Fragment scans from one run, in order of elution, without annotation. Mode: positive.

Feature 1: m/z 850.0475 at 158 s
808.0018 100
850.0428 20
635.9672 14
376.8361 13
392.7961 11
756.0350 10
758.3930 10
648.7571 9
245.9354 9
583.9689 9
787.9113 9
563.9593 8
451.9705 8
538.8035 8
672.8865 8
844.6080 8
318.9164 8
822.0075 8
776.8478 7
810.0161 7
451.9000 7
475.9623 7
679.8366 7
680.8176 7
386.2222 7
616.7916 7
357.9578 6
412.9927 6

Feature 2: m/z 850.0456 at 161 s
808.0032 100
809.0098 23
850.0358 11
807.7180 11
699.8346 10
329.9637 10
807.9468 9
451.9443 9
294.9647 8
636.3851 8
598.7172 8
252.9291 7
210.9075 7
676.9784 7
693.8275 7
655.9633 7
675.9683 7
132.9882 6
502.6999 6
783.9500 6
504.9553 6
751.1251 6
777.1871 6
746.9800 6
532.8888 5
674.9677 5
690.3443 5
407.0519 5

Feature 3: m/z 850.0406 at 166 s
807.9980 100
809.0043 17
352.7872 14
659.6312 14
422.8555 13
299.9178 12
246.9261 11
381.9704 11
543.9625 11
130.9859 11
708.6431 11
344.9344 10
701.2654 10
183.1077 10
342.9191 10
675.9883 10
314.9521 9
153.9874 9
227.9208 9
440.9054 9
736.7415 9
808.7689 9
432.9267 8
478.7478 8
683.9177 8
717.9666 8
761.2172 8
655.9628 8

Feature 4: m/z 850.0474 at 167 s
808.0043 100
809.0048 25
245.9343 24
675.9769 12
144.0047 11
451.9489 10
684.2792 9
850.0573 9
318.9191 8
709.2501 8
322.9353 8
431.9422 8
266.9274 8
432.8777 7
641.8799 7
748.6996 7
755.6961 7
374.8507 7
760.1053 7
254.9646 7
710.9193 7
175.9789 6
564.9659 6
733.5787 6
584.6686 6
591.9590 6
396.9092 6
444.7922 6

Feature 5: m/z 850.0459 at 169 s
807.9990 100
808.9972 16
675.9711 12
850.0517 11
690.2614 9
530.7434 9
806.8081 8
433.9332 8
314.9538 7
593.6822 7
411.9134 7
652.7824 7
712.9596 7
742.7260 7
212.9140 7
523.9152 6
607.0046 6
612.0958 6
661.6873 6
246.9892 6
656.8068 6
735.2615 6
767.8098 6
183.9463 6
327.8741 6
448.8504 6
530.8158 6
565.7770 6

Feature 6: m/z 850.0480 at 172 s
807.9996 100
850.0515 25
668.8991 16
171.0110 14
553.0477 13
536.9612 13
543.8566 13
616.2046 13
675.9935 13
632.8609 12
525.8214 11
754.6379 11
656.8936 10
717.2065 10
175.9944 9
714.9910 9
236.9585 9
716.6759 9
761.5997 9
323.1082 8
392.1193 8
409.9673 8
513.9766 8
681.2477 8
699.8539 8
563.9541 8
718.7365 8
782.3388 8

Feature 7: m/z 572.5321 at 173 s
526.5056 100
527.0035 17
339.9459 13
481.0013 11
426.9521 10
355.4269 10
414.9375 9
322.9289 9
266.9260 8
474.9058 8
479.0103 8
525.6047 8
453.9593 8
456.9181 8
525.3781 8
547.0075 8
501.0108 7
501.7646 7
519.8239 7
569.3112 7
486.9015 7
540.0046 7
422.4001 6
209.0445 6
317.2061 6
478.9576 5
565.9495 5

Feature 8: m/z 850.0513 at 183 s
808.0011 100
809.0191 17
462.2684 15
245.9404 14
244.9333 13
741.9833 12
444.7539 11
497.4768 11
319.9515 11
655.6667 10
297.9528 9
340.9150 9
450.0911 9
807.7509 9
234.9561 8
349.9795 8
178.9974 8
166.9515 7
824.6083 7
451.9508 7
808.9453 7
563.9591 7
664.9516 7
807.9295 7
248.9173 6
546.7357 6
611.8338 6
704.7350 6

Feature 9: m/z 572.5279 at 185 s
526.5074 100
535.5057 13
90.9735 12
164.9859 11
532.5634 11
149.0082 11
168.1033 11
348.9374 11
440.3492 11
90.9430 9
436.9032 9
131.0016 9
457.1068 9
551.5023 9
479.5311 8
565.9515 8
167.0218 8
434.9035 8
527.1501 8
527.3276 8
533.9966 8
519.1356 7
176.9501 7
389.9087 7
191.9868 7
527.0128 7
342.9478 6
451.9090 6

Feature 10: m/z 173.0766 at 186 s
173.0762 100
84.9630 12
130.0473 11
130.0833 11
150.0094 10
149.9402 9
117.9341 8
83.0830 8
127.0763 8
149.9567 7
118.9452 6
149.0082 5

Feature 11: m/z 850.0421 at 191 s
807.9964 100
808.9988 19
850.0400 13
264.8586 10
256.9735 10
300.7815 10
695.9966 10
173.9901 9
236.9553 9
122.9910 9
132.9872 8
177.1116 8
251.9923 8
819.5158 8
321.9688 8
309.0096 8
175.9872 8
754.3080 8
618.9324 7
173.0768 7
245.9344 7
693.9901 7
811.0162 7
650.8288 6
684.4025 6
757.8333 6
359.9374 6
431.9377 6

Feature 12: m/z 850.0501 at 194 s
808.0037 100
258.9575 15
656.9698 14
429.9540 12
515.0656 12
576.7346 12
786.9720 12
850.0527 12
239.9478 11
389.9283 11
247.9334 11
413.2641 10
541.8408 10
546.8872 10
367.8956 10
655.7256 10
743.6688 9
245.9342 9
266.9216 9
614.7241 9
738.7994 8
408.8503 8
584.8663 8
693.9799 8
563.9669 7
668.8256 7
754.8010 7
555.1722 7

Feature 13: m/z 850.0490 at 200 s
808.0004 100
675.9799 21
424.8797 18
643.7654 18
613.1218 16
850.0488 15
472.7784 14
482.8256 13
372.8120 12
808.9210 12
232.9207 12
694.0131 12
453.9149 11
618.8404 11
809.0027 11
291.1504 10
808.0600 10
245.9276 9
769.6437 9
776.7427 9
778.7899 9
786.1603 9
518.9436 9
703.6732 9
562.7577 8
263.9470 8
711.7194 8
739.1121 8

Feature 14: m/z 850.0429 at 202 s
808.0113 100
850.0454 35
809.0037 21
227.9190 12
245.9423 11
636.9456 10
722.2195 10
792.5742 9
337.1425 7
627.3406 7
318.9179 7
329.9314 7
369.9526 7
685.9028 7
710.5480 6
279.0905 6
481.2236 6
575.0776 6
744.9985 6
234.9705 6
454.9248 6
471.9365 6
506.8333 6
600.7551 6
626.9675 6
669.7951 6
675.9557 6
358.8578 5

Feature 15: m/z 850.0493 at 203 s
808.0125 100
808.9910 18
451.9481 16
682.2903 15
550.7927 14
245.9352 14
287.9672 12
530.8323 12
726.7460 12
291.9352 11
205.0743 11
576.9926 11
592.9086 10
626.7393 10
759.7958 10
175.9907 9
203.9553 9
704.7238 9
288.9202 8
543.9636 8
689.6230 8
436.9408 8
575.9834 8
707.7797 8
755.8970 8
807.6614 7
829.8936 7
388.9841 7

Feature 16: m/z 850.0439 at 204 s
807.9919 100
809.0206 20
432.9117 14
850.0421 13
685.8847 12
741.4359 12
810.0101 12
663.7327 11
185.9495 10
259.8606 10
488.6983 10
246.9180 9
439.9954 9
203.0967 9
426.8681 9
609.2380 9
723.2186 9
583.9648 8
247.9338 8
421.9251 8
430.9470 8
234.9648 7
429.8104 7
447.8463 7
481.0083 7
595.8163 7
682.7209 7
767.2784 7

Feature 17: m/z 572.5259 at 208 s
526.5027 100
537.9825 13
149.0080 11
168.9812 11
478.0122 10
527.5090 10
434.8527 9
526.9847 9
437.8748 8
457.0059 8
131.0053 8
352.9021 8
368.9676 8
454.8736 8
565.9833 7
423.2633 7
483.9889 7
551.9288 7
194.0280 6
261.9580 6
338.9094 6
490.9804 6
421.0563 6
463.9290 6
480.8676 6
153.0058 5
320.7744 5
552.5010 5

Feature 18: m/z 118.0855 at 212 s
118.0834 100
100.0287 12
76.9295 8

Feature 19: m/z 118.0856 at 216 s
118.0837 100
96.5137 17
100.0254 10

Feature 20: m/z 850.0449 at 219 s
808.0009 100
807.9415 31
809.0090 25
338.9806 16
737.8106 16
583.9669 15
675.9680 15
360.0773 14
694.8642 13
498.8408 11
210.9006 10
569.8550 10
848.4475 10
446.8651 10
563.9603 10
606.8838 10
740.2628 10
473.9395 9
750.9515 9
786.9316 9
339.9531 9
441.8481 9
468.0006 9
466.8280 8
655.9677 8
411.9537 8
514.7737 8
612.8043 8

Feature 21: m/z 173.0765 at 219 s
173.0769 100
168.0563 19
157.0156 15
118.9436 15
155.0330 15
112.0294 13
150.0117 13
155.0721 12
165.0873 10
161.9888 10

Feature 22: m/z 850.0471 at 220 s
807.9976 100
809.0129 24
674.7520 12
361.8313 12
810.0043 12
201.0054 10
810.9974 10
173.9918 10
593.2959 10
245.9259 9
696.3189 9
746.8439 9
524.8127 9
714.8918 9
301.1475 8
661.2840 8
695.0008 8
642.6329 8
680.3058 8
695.9861 8
747.8079 8
550.7145 8
675.9710 8
368.9156 7
480.0158 7
624.0747 7
227.9295 6
600.3561 6

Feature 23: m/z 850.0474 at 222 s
807.9930 100
850.0454 25
245.9281 21
809.0082 20
696.2577 18
306.9630 16
762.8509 13
132.9862 12
437.9233 11
775.6302 11
431.9314 9
569.7197 9
677.0001 9
614.6965 9
254.9581 9
398.8951 9
539.8779 9
206.9187 8
262.9317 8
444.8256 8
807.0350 8
830.5764 8
581.9705 7
643.8837 7
434.8351 6
698.7994 6
216.9641 6
658.9582 6

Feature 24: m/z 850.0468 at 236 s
807.9998 100
245.9328 22
274.9761 17
506.1012 13
420.8574 12
133.0872 12
175.9859 12
232.9198 10
452.9575 10
299.9274 9
808.9740 9
530.6890 8
686.8543 8
723.3127 8
756.7897 8
577.7261 8
726.6765 8
635.9589 7
675.9795 7
780.4164 7
827.9247 7
672.7350 7
183.9608 7
449.8656 7
523.9539 6
789.9915 6
648.8120 6
742.8381 6

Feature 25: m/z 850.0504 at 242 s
808.0021 100
246.9223 33
809.0157 22
808.1374 18
535.6621 14
332.9071 14
850.0549 13
120.9810 13
243.9369 13
249.9020 12
561.9792 11
538.8699 11
282.9111 11
302.1465 10
359.9460 10
565.8380 10
729.3033 9
757.6509 9
768.9721 9
297.9307 8
458.8213 8
594.9324 8
738.3585 8
768.9036 8
254.9727 8
313.0915 8
315.0117 8
325.9289 8

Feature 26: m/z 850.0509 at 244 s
808.0034 100
808.9706 15
185.9521 14
809.0283 13
728.8456 10
247.9358 10
695.9637 10
455.9912 9
526.7147 9
706.2839 9
412.9005 9
440.9055 9
544.9515 9
357.8923 8
513.6674 8
808.0878 8
248.9143 8
268.9396 8
468.6949 8
638.8103 8
639.2268 8
750.5242 8
156.0629 7
245.8820 7
295.9866 7
804.8054 7
597.7317 7
690.8879 7

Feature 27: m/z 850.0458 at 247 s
807.9910 100
809.0161 13
624.2460 13
246.9379 12
632.6915 11
696.7467 11
821.0939 9
175.9919 9
258.9637 9
167.9400 8
359.9531 8
490.7836 8
542.7888 8
299.9173 7
604.9872 7
498.7847 7
502.7424 7
524.9547 7
633.8714 7
659.7487 7
758.9846 7
695.9913 7
544.9542 6
563.9706 6
633.3489 6
826.6363 6
358.9351 6
506.7050 6

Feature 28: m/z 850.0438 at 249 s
808.0017 100
809.0008 19
232.9195 16
773.6840 15
245.9321 13
132.9831 12
543.9771 12
689.7366 12
406.2046 10
651.8474 10
676.0126 10
764.7669 10
432.8362 9
228.9116 9
411.9444 9
413.4869 9
626.8650 9
808.0973 9
234.9650 8
391.9184 8
794.9269 8
230.9051 8
393.0093 8
496.9210 8
541.9557 8
576.7921 8
265.9141 8
291.9514 8

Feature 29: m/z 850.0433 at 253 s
808.0020 100
850.0390 13
238.9597 10
675.9942 10
449.9687 9
431.9517 8
648.0609 8
319.9442 8
575.8541 7
381.9620 7
443.7922 7
711.0726 7
798.3447 7
809.0829 7
500.9854 6
502.9121 6
586.7581 6
639.0001 6
182.9655 6
583.9835 6
560.7647 6
563.9526 6
617.8230 6
648.7811 6
753.6678 6
809.0195 6
811.1267 6
340.9638 5

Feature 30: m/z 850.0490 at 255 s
808.0004 100
675.9911 32
850.0425 24
245.9343 17
809.9983 15
212.1110 14
391.9653 13
258.8034 12
374.8487 12
383.9440 12
497.9234 11
581.2996 11
241.9467 11
321.9676 11
574.8495 11
794.5994 11
563.9618 10
609.7606 10
344.8822 10
391.9258 10
572.9373 10
742.9673 9
132.9933 9
411.9723 9
555.2047 9
662.7988 9
225.9305 8
339.9362 8

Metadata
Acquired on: maXis 4G
Study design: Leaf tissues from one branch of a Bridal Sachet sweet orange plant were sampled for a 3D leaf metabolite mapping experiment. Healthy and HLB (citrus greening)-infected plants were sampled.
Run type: blank
Data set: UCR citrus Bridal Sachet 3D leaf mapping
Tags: citrus, orange, HLB, greening, leaf
